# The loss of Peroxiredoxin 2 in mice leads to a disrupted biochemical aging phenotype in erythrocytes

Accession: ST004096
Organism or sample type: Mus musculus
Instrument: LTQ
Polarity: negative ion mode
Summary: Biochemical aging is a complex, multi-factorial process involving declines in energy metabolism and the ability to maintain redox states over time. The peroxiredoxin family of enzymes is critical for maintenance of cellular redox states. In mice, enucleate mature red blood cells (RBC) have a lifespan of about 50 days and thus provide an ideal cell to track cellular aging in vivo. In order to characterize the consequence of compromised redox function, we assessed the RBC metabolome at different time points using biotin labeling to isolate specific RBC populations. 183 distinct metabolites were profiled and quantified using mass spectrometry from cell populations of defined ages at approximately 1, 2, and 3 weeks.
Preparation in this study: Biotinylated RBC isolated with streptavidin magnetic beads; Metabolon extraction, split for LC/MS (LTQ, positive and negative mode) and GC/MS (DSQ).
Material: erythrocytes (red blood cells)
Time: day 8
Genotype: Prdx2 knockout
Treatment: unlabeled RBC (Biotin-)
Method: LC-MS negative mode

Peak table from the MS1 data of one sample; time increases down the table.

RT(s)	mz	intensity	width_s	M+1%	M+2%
381	577.3	1.5e3	2	44	-
381	513.5	1.4e3	4	-	-
381	601.4	1.4e3	1	-	-
381	563.2	1.3e3	3	-	-
381	474.0	1.3e3	5	-	-
382	102.2	1.1e4	25	-	-
382	300.2	6.6e3	4	-	-
382	273.2	4.5e3	3	-	-
382	309.7	2.8e3	3	-	-
382	376.0	2.7e3	3	-	-
382	524.4	2.5e3	3	-	-
382	436.7	2.2e3	7	-	-
382	402.5	2.1e3	5	-	-
382	288.5	1.9e3	4	-	-
382	372.1	1.9e3	4	-	-
382	337.3	1.9e3	5	-	-
382	385.6	1.8e3	5	-	-
382	630.1	1.3e3	3	-	-
382	725.4	1.3e3	2	-	-
382	383.8	1.2e3	4	-	-
382	370.4	1.2e3	10	-	-
382	659.3	1.2e3	4	-	-
382	802.7	1.1e3	4	-	-
382	469.6	1.0e3	3	-	-
382	150.2	9.6e3	20	-	-
382	104.2	9.4e3	53	-	-
382	136.2	8.1e3	17	-	-
382	193.1	4.9e3	4	-	-
382	272.7	4.1e3	5	-	-
382	266.8	3.4e3	5	-	-
382	286.5	3.2e3	6	-	-
382	302.4	3.0e3	6	-	-
382	234.2	2.9e3	6	-	-
382	457.6	2.5e3	3	-	-
382	224.2	2.3e3	8	-	-
382	485.0	2.0e3	3	-	-
382	408.7	2.0e3	3	-	-
382	505.9	1.6e3	2	-	-
382	478.6	1.6e3	6	-	-
382	801.6	1.2e3	2	-	-
382	456.0	1.1e3	7	-	-
382	517.1	9.3e2	4	-	-
383	211.1	8.3e3	13	-	-
383	315.3	4.2e3	5	-	-
383	328.7	3.5e3	4	-	-
383	460.7	3.0e3	4	-	-
383	431.7	2.7e3	2	-	-
383	466.7	2.4e3	3	-	-
383	386.6	2.4e3	6	-	-
383	341.4	2.0e3	3	-	-
383	462.7	1.9e3	6	-	-
383	405.8	1.5e3	3	-	-
383	628.9	1.4e3	4	-	-
383	428.4	1.3e3	4	-	-
383	533.0	1.2e3	4	-	-
383	649.5	1.1e3	2	-	-
383	565.6	9.3e2	3	-	-
383	268.6	2.8e3	7	-	-
383	289.0	2.6e3	4	-	-
383	216.2	2.5e3	7	-	-
383	468.6	2.5e3	4	-	-
383	267.5	2.5e3	2	-	-
383	218.2	2.4e3	8	-	-
383	424.8	2.3e3	2	-	-
383	310.7	2.2e3	4	-	-
383	564.3	2.2e3	2	-	-
383	490.7	2.2e3	6	-	-
383	110.2	2.0e3	7	-	-
383	471.7	2.0e3	3	-	-
383	304.6	1.9e3	2	-	-
383	383.4	1.7e3	2	-	-
383	448.2	1.5e3	5	-	-
383	574.6	1.4e3	3	-	-
383	422.5	1.1e3	2	-	-
383	644.9	1.0e3	3	-	-
383	120.2	7.3e3	44	-	-
383	245.1	4.3e3	11	-	-
383	442.6	3.0e3	3	-	-
383	291.2	2.3e3	3	-	-
383	464.4	2.3e3	3	-	-
383	430.5	2.0e3	3	-	-
383	377.7	1.7e3	5	-	-
383	451.9	1.4e3	8	-	-
383	564.7	1.3e3	3	-	-
383	347.9	1.2e3	4	-	-
383	595.4	1.2e3	5	-	-
383	546.1	1.1e3	4	-	-
383	481.8	1.0e3	7	-	-
383	594.3	1.0e3	6	-	-
383	508.8	9.9e2	5	-	-
384	335.1	1.6e3	3	-	-
384	358.7	1.5e3	3	-	-
384	458.7	1.4e3	2	-	-
384	512.0	1.2e3	3	-	-
384	414.3	1.2e3	9	-	-
384	387.5	1.1e3	3	-	-
384	323.7	1.1e3	2	-	-
384	525.8	9.9e2	4	-	-
384	305.2	1.9e3	3	-	-
384	310.2	1.3e3	3	-	-
